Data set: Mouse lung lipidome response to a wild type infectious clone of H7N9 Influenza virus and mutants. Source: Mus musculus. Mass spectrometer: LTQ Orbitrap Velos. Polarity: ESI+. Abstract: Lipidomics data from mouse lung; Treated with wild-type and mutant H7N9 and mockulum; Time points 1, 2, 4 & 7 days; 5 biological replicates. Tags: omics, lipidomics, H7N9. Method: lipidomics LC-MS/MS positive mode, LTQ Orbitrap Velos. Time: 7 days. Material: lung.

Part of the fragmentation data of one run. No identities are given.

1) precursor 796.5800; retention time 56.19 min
655.581 ... 100; 654.613 ... 15; 627.563 ... 12; 183.977 ... 11; 653.639 ... 8; 656.425 ... 2

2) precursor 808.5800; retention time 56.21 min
749.522 ... 100; 625.576 ... 17; 184.028 ... 11; 667.618 ... 2

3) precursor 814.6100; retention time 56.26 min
184.073 ... 100; 185.077 ... 33; 186.078 ... 28; 673.517 ... 14; 187.081 ... 5; 164.008 ... 5; 651.535 ... 4; 125.000 ... 4; 120.966 ... 3

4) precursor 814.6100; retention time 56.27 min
183.994 ... 100; 771.566 ... 85; 673.563 ... 63; 185.011 ... 34; 185.990 ... 26; 691.574 ... 7; 755.554 ... 6; 186.996 ... 4; 796.706 ... 3

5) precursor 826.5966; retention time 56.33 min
808.667 ... 100; 184.019 ... 94; 768.633 ... 74; 766.634 ... 53; 767.664 ... 40; 641.589 ... 14; 627.559 ... 11; 506.432 ... 9; 685.591 ... 8; 643.606 ... 8; 809.654 ... 8; 642.728 ... 6; 524.416 ... 6; 807.721 ... 3

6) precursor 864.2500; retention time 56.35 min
184.034 ... 100; 355.037 ... 50; 445.192 ... 41; 815.241 ... 35; 782.633 ... 29; 373.097 ... 28; 447.215 ... 27; 429.082 ... 27; 503.206 ... 24; 371.256 ... 21; 431.213 ... 18; 679.680 ... 17; 430.136 ... 17; 372.162 ... 16

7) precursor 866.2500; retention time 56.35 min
184.073 ... 100; 185.077 ... 15; 262.051 ... 11; 186.078 ... 11; 283.261 ... 6; 592.830 ... 4; 137.964 ... 3; 714.986 ... 3; 104.107 ... 3; 468.368 ... 3; 590.789 ... 3; 306.063 ... 3; 695.227 ... 3; 622.986 ... 3

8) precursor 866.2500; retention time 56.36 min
681.710 ... 100; 357.073 ... 88; 817.318 ... 87; 831.170 ... 86; 447.142 ... 85; 806.569 ... 79; 848.691 ... 74; 355.138 ... 69; 373.171 ... 65; 184.069 ... 61; 816.551 ... 57; 356.176 ... 55; 783.795 ... 54; 784.786 ... 41

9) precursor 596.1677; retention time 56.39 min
355.070 ... 100; 285.010 ... 32; 221.084 ... 27; 299.062 ... 19; 149.045 ... 16; 281.051 ... 14; 239.095 ... 14; 400.985 ... 13; 415.037 ... 9; 418.996 ... 7; 344.977 ... 5; 266.999 ... 5; 167.055 ... 3; 225.043 ... 2

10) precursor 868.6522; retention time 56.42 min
810.637 ... 100; 683.638 ... 70; 850.581 ... 26; 809.613 ... 21; 808.625 ... 21; 502.382 ... 11; 506.417 ... 9; 727.704 ... 8; 584.250 ... 7; 564.427 ... 6; 851.746 ... 6; 682.766 ... 5; 512.368 ... 5; 768.568 ... 4

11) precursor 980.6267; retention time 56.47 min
503.184 ... 100; 429.135 ... 94; 281.082 ... 92; 341.098 ... 43; 355.135 ... 38; 962.769 ... 26; 353.096 ... 24; 353.944 ... 22; 639.276 ... 20; 963.974 ... 18; 893.785 ... 17; 713.392 ... 16; 786.726 ... 15; 923.052 ... 15

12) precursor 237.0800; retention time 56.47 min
116.968 ... 100; 195.036 ... 94; 237.080 ... 33; 134.979 ... 11; 152.989 ... 3

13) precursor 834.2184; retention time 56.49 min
184.073 ... 100; 355.070 ... 51; 299.062 ... 17; 285.010 ... 17; 223.063 ... 13; 281.051 ... 13; 650.519 ... 9; 359.028 ... 9; 146.982 ... 6; 341.018 ... 5; 225.043 ... 5; 125.000 ... 4; 429.089 ... 3; 266.999 ... 3

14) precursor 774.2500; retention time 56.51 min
184.073 ... 100; 731.499 ... 20; 164.008 ... 11; 633.522 ... 8; 385.275 ... 7; 120.966 ... 4; 649.514 ... 4; 491.253 ... 4; 650.518 ... 3; 279.268 ... 3; 611.539 ... 3; 185.077 ... 2; 146.982 ... 2

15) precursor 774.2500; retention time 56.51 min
731.557 ... 100; 445.124 ... 43; 371.106 ... 42; 390.322 ... 35; 184.048 ... 33; 355.093 ... 28; 649.615 ... 24; 429.115 ... 18; 650.617 ... 15; 633.588 ... 14; 519.219 ... 12; 385.281 ... 12; 281.030 ... 12; 651.624 ... 9

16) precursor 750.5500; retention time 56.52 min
364.275 ... 100; 390.287 ... 77; 387.298 ... 45; 184.018 ... 38; 732.584 ... 27; 361.283 ... 15; 626.559 ... 13; 185.007 ... 11; 609.566 ... 9; 365.196 ... 6; 392.267 ... 6; 186.097 ... 3; 386.351 ... 3; 266.275 ... 3

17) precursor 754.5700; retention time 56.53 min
365.257 ... 100; 364.244 ... 74; 366.264 ... 52; 390.310 ... 49; 736.616 ... 44; 695.522 ... 41; 391.308 ... 38; 389.310 ... 23; 613.594 ... 15; 571.516 ... 6; 266.263 ... 3; 267.251 ... 3; 392.275 ... 2

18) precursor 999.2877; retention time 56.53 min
965.310 ... 100; 431.223 ... 47; 281.107 ... 39; 505.206 ... 39; 833.686 ... 35; 981.957 ... 35; 372.236 ... 32; 940.807 ... 30; 429.433 ... 29; 355.168 ... 28; 982.810 ... 26; 761.779 ... 22; 445.311 ... 19; 703.532 ... 19

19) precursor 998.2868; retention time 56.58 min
963.865 ... 100; 981.589 ... 91; 964.531 ... 76; 372.151 ... 64; 504.224 ... 57; 503.192 ... 52; 355.142 ... 52; 429.144 ... 52; 446.254 ... 46; 371.305 ... 43; 281.128 ... 30; 940.828 ... 30; 430.157 ... 27; 760.674 ... 27

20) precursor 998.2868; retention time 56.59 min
963.203 ... 100; 503.262 ... 34; 355.124 ... 31; 980.772 ... 25; 281.049 ... 24; 371.085 ... 23; 429.025 ... 21; 979.996 ... 17; 340.986 ... 15; 939.732 ... 14; 370.250 ... 14; 519.207 ... 12; 970.765 ... 10; 858.202 ... 10

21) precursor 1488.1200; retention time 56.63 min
910.690 ... 100; 706.711 ... 62; 744.642 ... 61; 782.627 ... 44; 1471.139 ... 43; 628.754 ... 35; 786.775 ... 35; 1066.075 ... 34; 770.579 ... 33; 757.389 ... 32; 308.131 ... 32; 1427.887 ... 29; 970.859 ... 27; 751.843 ... 26

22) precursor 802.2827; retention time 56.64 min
784.648 ... 100; 184.014 ... 90; 742.599 ... 51; 743.578 ... 25; 390.288 ... 19; 416.275 ... 17; 758.575 ... 14; 618.591 ... 9; 744.594 ... 9; 783.665 ... 9; 413.300 ... 8; 619.581 ... 8; 660.604 ... 5; 661.656 ... 5

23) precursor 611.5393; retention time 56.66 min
279.262 ... 100; 283.258 ... 83; 356.094 ... 71; 355.091 ... 53; 593.588 ... 47; 284.254 ... 30; 357.080 ... 24; 311.357 ... 17; 255.192 ... 16; 313.236 ... 12; 277.241 ... 7; 312.357 ... 6; 594.511 ... 6; 575.724 ... 6

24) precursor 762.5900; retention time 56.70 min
184.037 ... 100; 185.023 ... 26; 186.021 ... 10

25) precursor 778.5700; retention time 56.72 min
390.260 ... 100; 393.275 ... 93; 392.296 ... 70; 394.268 ... 50; 760.599 ... 47; 389.313 ... 36; 386.265 ... 32; 387.280 ... 22; 385.255 ... 19; 637.568 ... 11; 759.680 ... 6; 391.145 ... 4; 183.996 ... 3

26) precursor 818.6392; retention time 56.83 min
184.013 ... 100; 760.622 ... 88; 677.597 ... 81; 800.659 ... 66; 633.601 ... 57; 759.606 ... 55; 758.592 ... 28; 775.583 ... 19; 774.685 ... 11; 676.598 ... 9; 799.710 ... 7; 801.589 ... 5; 550.407 ... 5; 695.608 ... 5

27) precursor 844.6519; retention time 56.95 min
786.737 ... 100; 659.704 ... 48; 703.743 ... 21; 826.520 ... 15; 785.678 ... 11; 721.659 ... 8; 184.113 ... 6; 524.206 ... 5; 787.517 ... 4; 658.744 ... 3; 605.573 ... 3; 631.577 ... 3; 784.787 ... 3; 801.716 ... 3

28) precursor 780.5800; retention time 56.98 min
391.288 ... 100; 390.321 ... 84; 392.275 ... 46; 762.636 ... 29; 389.357 ... 18; 721.568 ... 13; 639.583 ... 7; 393.300 ... 5; 394.305 ... 5; 761.745 ... 5; 184.041 ... 4; 395.290 ... 4; 597.520 ... 2

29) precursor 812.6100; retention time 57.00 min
184.025 ... 100; 627.587 ... 21; 185.006 ... 13; 186.051 ... 3

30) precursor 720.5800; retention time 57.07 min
184.017 ... 100; 185.013 ... 25; 186.001 ... 11; 480.396 ... 5; 479.348 ... 5; 478.327 ... 2

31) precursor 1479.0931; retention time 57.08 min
761.678 ... 100; 719.655 ... 78; 762.707 ... 78; 760.685 ... 76; 718.654 ... 50; 748.692 ... 46; 720.676 ... 43; 732.704 ... 42; 733.730 ... 24; 734.590 ... 20; 1421.184 ... 17; 775.750 ... 15; 746.742 ... 14; 776.646 ... 11

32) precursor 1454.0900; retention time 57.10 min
735.601 ... 100; 719.630 ... 66; 720.595 ... 65; 736.601 ... 56; 718.611 ... 56; 734.587 ... 55; 749.712 ... 14; 733.820 ... 14; 1394.997 ... 13; 748.645 ... 13; 918.732 ... 12; 750.677 ... 10; 732.813 ... 6; 902.631 ... 6

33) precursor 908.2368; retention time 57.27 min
355.070 ... 100; 285.010 ... 41; 359.029 ... 38; 299.062 ... 30; 341.018 ... 26; 281.051 ... 24; 223.063 ... 13; 149.045 ... 13; 225.043 ... 9; 429.088 ... 7; 267.000 ... 7; 371.101 ... 4; 415.034 ... 4; 268.977 ... 3

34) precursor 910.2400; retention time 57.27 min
355.070 ... 100; 357.067 ... 50; 356.070 ... 44; 285.010 ... 42; 359.029 ... 34; 299.062 ... 29; 281.051 ... 25; 341.018 ... 24; 343.017 ... 18; 360.031 ... 17; 149.045 ... 17; 223.064 ... 15; 286.010 ... 14; 287.006 ... 14

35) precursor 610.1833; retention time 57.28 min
355.070 ... 100; 285.010 ... 41; 221.085 ... 33; 299.062 ... 24; 149.045 ... 20; 281.052 ... 18; 239.095 ... 16; 400.985 ... 15; 415.037 ... 10; 418.996 ... 9; 266.999 ... 7; 344.977 ... 7; 167.056 ... 4; 225.043 ... 3

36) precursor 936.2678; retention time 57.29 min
445.241 ... 100; 371.192 ... 68; 429.147 ... 61; 919.102 ... 60; 355.218 ... 51; 917.869 ... 38; 876.429 ... 37; 341.184 ... 36; 281.243 ... 36; 503.097 ... 29; 847.951 ... 22; 526.427 ... 22; 625.734 ... 20; 488.998 ... 18

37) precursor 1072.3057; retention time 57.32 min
1038.159 ... 100; 355.114 ... 31; 429.115 ... 21; 356.134 ... 15; 430.134 ... 15; 503.152 ... 12; 281.086 ... 11; 504.177 ... 11; 341.045 ... 10; 370.996 ... 7; 1036.607 ... 6; 445.207 ... 5; 446.194 ... 5; 282.087 ... 4

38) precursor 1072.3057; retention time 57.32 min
1037.261 ... 100; 355.064 ... 40; 503.150 ... 28; 429.096 ... 26; 281.039 ... 13; 445.117 ... 12; 341.044 ... 12; 371.151 ... 11; 1036.104 ... 10; 577.103 ... 8; 1021.316 ... 5; 266.992 ... 5; 799.174 ... 3; 519.208 ... 2

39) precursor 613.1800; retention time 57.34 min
287.007 ... 100; 358.068 ... 95; 357.068 ... 93; 285.010 ... 90; 286.010 ... 89; 149.045 ... 86; 356.071 ... 79; 221.084 ... 69; 288.007 ... 50; 222.085 ... 47; 300.063 ... 43; 355.070 ... 42; 223.081 ... 39; 301.059 ... 37

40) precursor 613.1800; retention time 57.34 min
357.079 ... 100; 356.122 ... 69; 358.062 ... 67; 355.126 ... 47; 580.223 ... 9; 373.111 ... 5; 221.072 ... 5; 579.176 ... 5; 283.112 ... 5; 596.095 ... 4; 372.108 ... 4; 281.038 ... 4; 282.051 ... 4; 374.123 ... 4

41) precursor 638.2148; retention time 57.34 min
519.062 ... 100; 621.042 ... 80; 429.045 ... 58; 581.184 ... 23; 355.089 ... 19; 582.348 ... 16; 619.550 ... 12; 283.246 ... 8; 503.157 ... 7; 561.051 ... 7; 311.275 ... 7; 592.856 ... 6; 309.264 ... 6; 371.153 ... 6

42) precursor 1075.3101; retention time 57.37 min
1040.336 ... 100; 355.138 ... 31; 1039.457 ... 26; 356.175 ... 19; 357.126 ... 14; 505.301 ... 13; 429.103 ... 13; 281.072 ... 11; 430.103 ... 10; 431.137 ... 10; 504.168 ... 9; 1024.281 ... 9; 358.168 ... 9; 503.235 ... 9

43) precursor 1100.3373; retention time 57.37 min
355.142 ... 100; 356.071 ... 86; 503.116 ... 54; 281.090 ... 53; 504.146 ... 47; 429.104 ... 47; 1038.459 ... 47; 430.186 ... 42; 446.226 ... 35; 371.210 ... 28; 282.105 ... 26; 445.130 ... 21; 341.125 ... 18; 267.074 ... 17

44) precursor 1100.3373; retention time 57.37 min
355.064 ... 100; 429.142 ... 56; 503.110 ... 50; 1037.161 ... 37; 445.089 ... 35; 280.985 ... 32; 340.980 ... 25; 371.050 ... 22; 267.001 ... 18; 577.176 ... 17; 325.012 ... 11; 519.099 ... 8; 725.067 ... 5; 415.231 ... 5

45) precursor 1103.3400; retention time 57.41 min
1040.405 ... 100; 355.205 ... 60; 356.140 ... 51; 357.222 ... 50; 505.226 ... 49; 281.098 ... 46; 431.268 ... 42; 283.144 ... 42; 503.291 ... 38; 372.084 ... 35; 504.257 ... 34; 267.058 ... 33; 429.159 ... 32; 430.147 ... 27

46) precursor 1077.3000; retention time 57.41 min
1042.400 ... 100; 1041.648 ... 27; 357.130 ... 14; 355.166 ... 12; 283.029 ... 12; 356.060 ... 12; 281.149 ... 11; 505.225 ... 9; 431.215 ... 9; 343.075 ... 9; 503.192 ... 8; 1026.282 ... 8; 432.139 ... 8; 506.237 ... 8

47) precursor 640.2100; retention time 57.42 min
311.161 ... 100; 521.061 ... 90; 307.244 ... 62; 622.484 ... 42; 623.342 ... 39; 505.169 ... 33; 355.247 ... 33; 357.164 ... 29; 429.137 ... 28; 563.432 ... 23; 255.931 ... 21; 431.474 ... 21; 372.418 ... 19; 281.126 ... 16

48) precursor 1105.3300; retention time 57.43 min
1042.231 ... 100; 357.127 ... 85; 358.044 ... 78; 504.229 ... 51; 281.138 ... 50; 356.154 ... 47; 431.181 ... 47; 432.105 ... 46; 1041.223 ... 40; 282.102 ... 38; 505.272 ... 37; 355.026 ... 36; 269.071 ... 33; 430.271 ... 32

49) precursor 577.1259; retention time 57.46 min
221.033 ... 100; 355.087 ... 85; 415.116 ... 58; 281.059 ... 46; 489.172 ... 33; 559.590 ... 13; 558.717 ... 10; 239.278 ... 6; 546.640 ... 5; 295.182 ... 4; 503.587 ... 4; 416.005 ... 4; 341.095 ... 3; 519.463 ... 2

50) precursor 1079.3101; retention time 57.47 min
1044.145 ... 100; 431.167 ... 11; 357.160 ... 10; 359.121 ... 10

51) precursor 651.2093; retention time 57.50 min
633.711 ... 100; 341.330 ... 69; 184.026 ... 36; 632.555 ... 26; 221.086 ... 23; 141.031 ... 21; 395.302 ... 19; 185.157 ... 18; 211.158 ... 18; 173.172 ... 17; 377.344 ... 17; 227.166 ... 16; 569.794 ... 15; 198.101 ... 15

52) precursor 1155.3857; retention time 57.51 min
873.543 ... 100; 1139.414 ... 71; 1069.049 ... 70; 856.466 ... 70; 517.209 ... 60; 994.751 ... 58; 983.296 ... 57; 1120.062 ... 50; 782.502 ... 49; 835.892 ... 49; 1121.749 ... 49; 777.761 ... 37; 1096.860 ... 36; 543.301 ... 34

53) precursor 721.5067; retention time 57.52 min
184.073 ... 100; 185.077 ... 32; 186.078 ... 29; 187.081 ... 5; 124.999 ... 3; 279.289 ... 2

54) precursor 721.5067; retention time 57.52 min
184.024 ... 100; 185.084 ... 46; 663.510 ... 39; 186.057 ... 33; 704.702 ... 13; 581.768 ... 7; 187.095 ... 7; 703.960 ... 6; 483.543 ... 6; 677.789 ... 6; 553.698 ... 5; 705.743 ... 5; 662.602 ... 5; 678.688 ... 4

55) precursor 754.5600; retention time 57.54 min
393.297 ... 100; 392.323 ... 66; 613.620 ... 65; 394.267 ... 59; 736.614 ... 45; 362.271 ... 27; 363.266 ... 19; 361.279 ... 14; 365.255 ... 11; 695.557 ... 10; 364.230 ... 10; 366.236 ... 6; 390.311 ... 6; 391.336 ... 5

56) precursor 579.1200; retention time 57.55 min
357.100 ... 100; 417.181 ... 86; 221.120 ... 68; 355.203 ... 48; 281.098 ... 44; 283.176 ... 42; 491.162 ... 41; 223.070 ... 33; 563.199 ... 29; 416.139 ... 27; 221.988 ... 24; 560.599 ... 23; 282.087 ... 23; 356.094 ... 20

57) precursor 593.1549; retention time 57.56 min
575.661 ... 100; 355.115 ... 70; 577.044 ... 47; 574.658 ... 38; 537.445 ... 35; 311.185 ... 34; 533.484 ... 28; 535.710 ... 22; 585.118 ... 20; 557.538 ... 19; 475.443 ... 18; 282.078 ... 18; 359.444 ... 17; 395.454 ... 16

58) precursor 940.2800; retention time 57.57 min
891.373 ... 100; 429.179 ... 90; 905.324 ... 68; 431.180 ... 60; 430.179 ... 59; 355.153 ... 39; 356.232 ... 28; 890.252 ... 21; 357.164 ... 18; 446.156 ... 18; 616.775 ... 17; 371.072 ... 15; 373.229 ... 13; 445.131 ... 13

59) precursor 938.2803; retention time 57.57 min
430.207 ... 100; 890.244 ... 91; 904.307 ... 73; 429.160 ... 68; 355.057 ... 45; 356.121 ... 40; 371.191 ... 23; 445.289 ... 17; 282.088 ... 13; 372.113 ... 13; 504.157 ... 13; 341.025 ... 12; 520.214 ... 10; 652.257 ... 10

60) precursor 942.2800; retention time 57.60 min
893.378 ... 100; 907.307 ... 83; 431.163 ... 43; 373.143 ... 37; 892.579 ... 33; 357.136 ... 32; 449.112 ... 29; 897.761 ... 28; 356.159 ... 23; 447.237 ... 23; 520.089 ... 20; 601.357 ... 20; 924.839 ... 20; 607.125 ... 19
